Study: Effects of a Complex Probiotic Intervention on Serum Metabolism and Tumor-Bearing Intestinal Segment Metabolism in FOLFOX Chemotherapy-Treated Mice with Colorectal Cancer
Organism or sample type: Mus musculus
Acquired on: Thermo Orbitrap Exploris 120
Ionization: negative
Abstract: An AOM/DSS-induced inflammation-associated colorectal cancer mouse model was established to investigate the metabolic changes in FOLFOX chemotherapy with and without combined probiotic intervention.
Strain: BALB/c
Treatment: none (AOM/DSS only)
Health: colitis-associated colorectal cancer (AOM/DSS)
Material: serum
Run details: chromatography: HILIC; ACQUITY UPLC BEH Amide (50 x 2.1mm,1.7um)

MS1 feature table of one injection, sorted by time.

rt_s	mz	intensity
104	82.282	5.3e5
104	283.986	4.8e5
104	869.422	4.8e5
104	715.576	4.7e5
104	861.547	4.6e5
104	129.055	4.4e5
104	200.032	4.2e5
104	894.632	4.1e5
104	127.947	4.0e5
104	809.451	3.2e5
104	163.039	3.2e5
104	817.641	3.2e5
104	843.656	3.1e5
104	488.089	3.1e5
104	815.625	3.0e5
104	853.451	2.9e5
104	887.393	2.9e5
104	121.943	2.7e5
104	167.034	2.6e5
104	857.670	2.5e5
104	229.040	2.4e5
104	849.432	2.4e5
104	546.390	2.0e5
104	850.537	1.7e5
104	215.001	1.4e5
105	787.593	1.8e6
105	293.174	1.1e6
105	298.068	9.6e5
105	226.011	8.8e5
105	822.509	7.9e5
105	275.102	7.6e5
105	838.482	6.7e5
105	185.021	6.0e5
105	685.525	5.5e5
105	869.669	5.3e5
105	81.724	5.3e5
105	84.950	5.1e5
105	240.035	4.6e5
105	75.008	4.4e5
105	469.099	3.8e5
105	228.008	3.7e5
105	192.957	3.6e5
105	586.363	3.5e5
105	923.593	3.1e5
105	594.878	3.1e5
105	329.151	3.0e5
105	485.090	2.5e5
105	803.626	2.5e5
105	115.003	2.2e5
105	81.836	2.1e5
105	783.475	1.9e5
105	759.521	1.8e5
105	112.015	1.7e5
105	588.358	1.5e5
105	118.969	1.3e5
105	762.539	1.7e6
105	116.928	7.4e5
105	415.159	7.2e5
105	660.257	4.8e5
105	335.100	4.3e5
105	277.216	3.0e5
105	901.541	2.7e5
105	269.247	2.6e5
105	304.235	2.3e5
105	820.495	2.2e5
105	781.477	2.1e5
105	773.577	2.0e5
105	323.221	1.8e5
105	269.211	1.4e5
106	180.033	1.6e6
106	219.058	1.1e6
106	775.593	1.1e6
106	214.026	9.5e5
106	577.298	7.4e5
106	134.060	7.2e5
106	737.621	7.0e5
106	325.128	5.5e5
106	305.159	5.4e5
106	99.008	5.3e5
106	116.972	3.9e5
106	84.843	2.9e5
106	676.233	2.6e5
106	80.391	2.6e5
106	662.255	2.4e5
106	133.050	2.4e5
106	125.899	2.2e5
106	440.176	2.2e5
106	79.957	1.8e5
106	114.055	1.7e5
107	182.075	1.6e6
107	84.731	1.3e6
107	189.058	1.0e6
107	819.537	7.8e5
107	188.092	7.1e5
107	139.092	6.7e5
107	552.307	4.3e5
107	878.599	4.1e5
107	221.055	3.4e5
107	237.060	3.1e5
107	294.178	2.4e5
107	520.375	2.4e5
107	518.359	1.9e5
107	187.018	1.8e5
107	162.981	1.8e5
107	843.579	1.2e6
107	181.086	1.2e6
107	429.240	5.3e5
107	87.045	4.8e5
107	673.524	4.3e5
107	835.510	4.1e5
107	84.396	4.0e5
107	652.232	3.9e5
107	317.159	3.6e5
107	224.001	3.5e5
107	859.555	3.4e5
107	686.530	2.6e5
108	87.008	1.8e6
108	709.503	1.8e6
108	265.118	1.7e6
108	282.251	1.1e6
108	750.537	1.1e6
108	393.262	9.8e5
108	572.347	7.6e5
108	131.034	7.2e5
108	616.468	5.9e5
108	608.390	5.3e5
108	130.087	3.5e5
108	83.063	2.6e5
108	298.183	2.4e5
108	912.594	1.9e5
108	305.247	1.8e5
108	566.381	1.7e5
108	829.566	1.6e5
109	596.391	9.6e5
109	193.049	8.1e5
109	628.322	5.2e5
109	151.039	4.3e5
109	1121.626	4.1e5
109	816.574	3.6e5
109	660.302	3.4e5
109	1126.658	3.3e5
109	1145.627	2.6e5
109	86.024	1.8e5
109	311.167	1.8e5
109	115.039	1.5e6
109	1101.654	1.4e6
109	94.980	1.2e6
109	528.307	1.1e6
109	642.425	9.7e5
109	616.291	8.7e5
109	146.965	8.0e5
109	636.258	7.3e5
109	177.039	6.9e5
109	437.266	6.6e5
109	607.335	6.6e5
109	618.288	6.3e5
109	614.275	4.8e5
109	654.227	4.0e5
109	187.096	3.7e5
109	796.367	3.6e5
109	536.385	3.4e5
109	634.262	3.3e5
109	700.321	3.1e5
109	1128.672	2.8e5
109	630.249	2.8e5
109	142.050	2.5e5
109	254.014	2.0e5
109	172.061	2.0e5
109	145.013	2.0e5
109	642.332	1.8e5
109	663.276	1.8e5
110	666.468	1.5e6
110	1081.684	1.2e6
110	365.231	1.1e6
110	492.344	9.4e5
110	1099.636	9.0e5
110	514.305	7.0e5
110	684.347	6.0e5
110	1125.710	5.3e5
110	1105.743	5.2e5
110	217.061	5.1e5
110	435.250	4.5e5
110	632.264	4.0e5
110	652.453	3.9e5
110	680.351	3.5e5
110	571.335	3.1e5
110	259.012	3.0e5
110	640.409	2.9e5
110	643.310	2.8e5
110	134.864	2.6e5
110	656.308	2.6e5
110	131.071	2.3e5
110	1108.708	2.1e5
110	254.061	1.9e5
110	272.087	1.8e5
111	506.323	1.4e6
111	664.378	9.2e5
111	433.234	7.5e5
111	1103.723	7.0e5
111	614.394	6.6e5
111	640.335	6.2e5
111	662.360	5.9e5
111	664.452	4.9e5
111	610.370	3.5e5
111	638.320	3.5e5
111	182.012	3.3e5
111	325.078	3.1e5
111	678.335	2.8e5
111	235.972	2.5e5
111	641.414	2.5e5
111	576.283	2.2e5
111	659.281	2.1e5
111	740.361	1.9e5
111	538.349	1.5e6
111	1073.623	1.2e6
111	1101.709	1.2e6
111	544.315	1.1e6
111	273.169	9.1e5
111	112.985	8.6e5
111	612.258	7.2e5
111	628.231	6.0e5
111	652.276	4.7e5
111	608.354	4.2e5
111	179.988	4.1e5
111	132.867	3.5e5
111	85.029	3.1e5
111	889.697	2.8e5
111	227.200	2.7e5
111	639.277	2.6e5
111	121.029	2.6e5
111	841.561	2.0e5
111	154.036	1.5e5
112	660.346	1.5e6
112	1053.656	1.4e6
112	638.437	1.2e6
112	636.302	9.0e5
112	588.258	6.2e5
112	201.024	6.1e5
112	262.058	5.8e5
112	113.024	4.5e5
112	590.254	3.6e5
112	564.329	3.3e5
112	636.419	3.2e5
112	736.333	2.7e5
112	983.641	2.5e5
112	172.957	2.2e5
112	631.249	1.9e5
112	527.296	1.7e5
112	221.065	1.5e5
112	517.254	1.4e5
113	636.346	1.6e6
113	1019.605	1.2e6
113	226.082	8.4e5
113	158.060	7.7e5
113	652.320	7.5e5
113	612.302	7.3e5
113	231.076	6.7e5
113	676.320	6.6e5
113	1043.604	5.3e5
113	604.232	4.2e5
113	659.510	4.1e5
113	628.277	4.0e5
113	757.387	3.2e5
113	606.230	2.9e5
113	119.016	2.4e5
113	618.276	2.1e5
113	887.680	2.0e5
113	624.422	1.9e5
113	116.071	1.4e5
113	1049.681	1.7e6
113	277.082	1.3e6
113	995.606	9.2e5
113	155.001	7.7e5
113	1124.636	7.4e5
113	576.329	7.0e5
113	409.234	7.0e5
113	156.990	6.9e5
113	123.901	4.9e5
113	631.335	4.7e5
113	97.040	4.4e5
113	156.066	4.4e5
113	528.284	4.1e5
113	588.360	3.3e5
113	537.328	3.2e5
113	613.382	3.0e5
113	297.242	2.9e5
113	211.108	2.7e5
113	109.040	2.6e5
113	154.947	2.1e5
113	189.112	1.7e5
114	895.566	1.6e6
114	572.347	1.4e6
114	552.307	1.2e6
114	630.373	1.1e6
114	540.328	9.7e5
114	1100.637	8.7e5
114	1074.626	8.0e5
114	98.024	7.3e5
114	708.347	7.2e5
114	599.366	6.1e5
114	574.343	5.6e5
114	1123.632	4.9e5
114	450.297	4.6e5
114	248.094	4.4e5
114	553.333	4.0e5
114	598.369	3.7e5
114	611.369	2.8e5
114	496.245	2.5e5
115	1101.648	1.4e6
115	1145.676	1.4e6
115	777.572	1.1e6
115	684.346	9.4e5
115	870.553	6.3e5
115	327.231	5.1e5
115	1055.661	4.3e5
115	1023.635	4.2e5
115	88.004	2.9e5
115	297.205	2.6e5
115	142.020	1.8e5
115	1081.686	1.5e6
115	664.378	8.9e5
115	594.375	8.3e5
115	437.265	5.0e5
115	565.360	4.9e5
116	284.266	1.2e6
116	967.549	1.1e6
116	309.205	3.8e5
116	295.226	2.8e5
117	1123.688	1.5e6
117	221.640	1.4e6
117	1079.666	7.3e5
117	600.327	9.4e5
117	544.314	7.7e5
117	236.104	2.7e5
118	452.276	1.6e6
118	98.730	1.2e6
118	782.494	9.9e5
118	596.425	4.8e5
119	249.087	1.0e6
119	660.347	8.8e5
119	676.321	4.8e5
119	144.587	4.0e5
119	761.578	2.8e5
119	537.328	1.4e6
119	564.329	9.9e5
119	1044.607	9.3e5
119	119.298	8.9e5
119	494.323	6.2e5
119	73.029	5.9e5
119	433.234	3.4e5
119	131.034	3.2e5
120	831.499	1.2e6
120	116.631	1.1e6
120	138.587	7.4e5
120	253.216	6.4e5
120	546.316	3.6e5
120	435.249	3.5e5
120	223.081	2.8e5
120	214.107	1.8e5
121	92.724	1.7e6
121	1047.659	1.7e6
121	652.320	1.6e6
121	1052.643	1.6e6
121	256.235	1.5e6
121	119.034	1.3e6
121	807.499	1.2e6
121	409.234	9.7e5
121	568.394	9.4e5
121	503.294	7.2e5
121	999.635	7.2e5
121	103.035	6.7e5
121	810.524	6.3e5
121	158.081	5.2e5
121	94.980	3.8e5
121	133.050	3.7e5
121	219.174	3.3e5
121	712.332	3.1e5
121	211.108	2.9e5
121	227.201	2.0e5
121	494.359	1.3e6
121	528.285	1.3e6
121	117.055	1.3e6
121	498.260	7.7e5
121	395.099	4.5e5
121	106.040	3.3e5
121	109.040	3.1e5
121	87.045	3.0e5
121	155.001	3.0e5
121	277.216	2.5e5
121	272.087	2.2e5
121	121.029	2.1e5
121	297.242	1.9e5
121	125.899	1.9e5
121	389.289	1.7e5
122	466.292	1.7e6
122	582.339	8.3e5
122	516.282	6.7e5
122	151.060	3.9e5
122	588.258	2.3e5
122	631.250	2.0e5
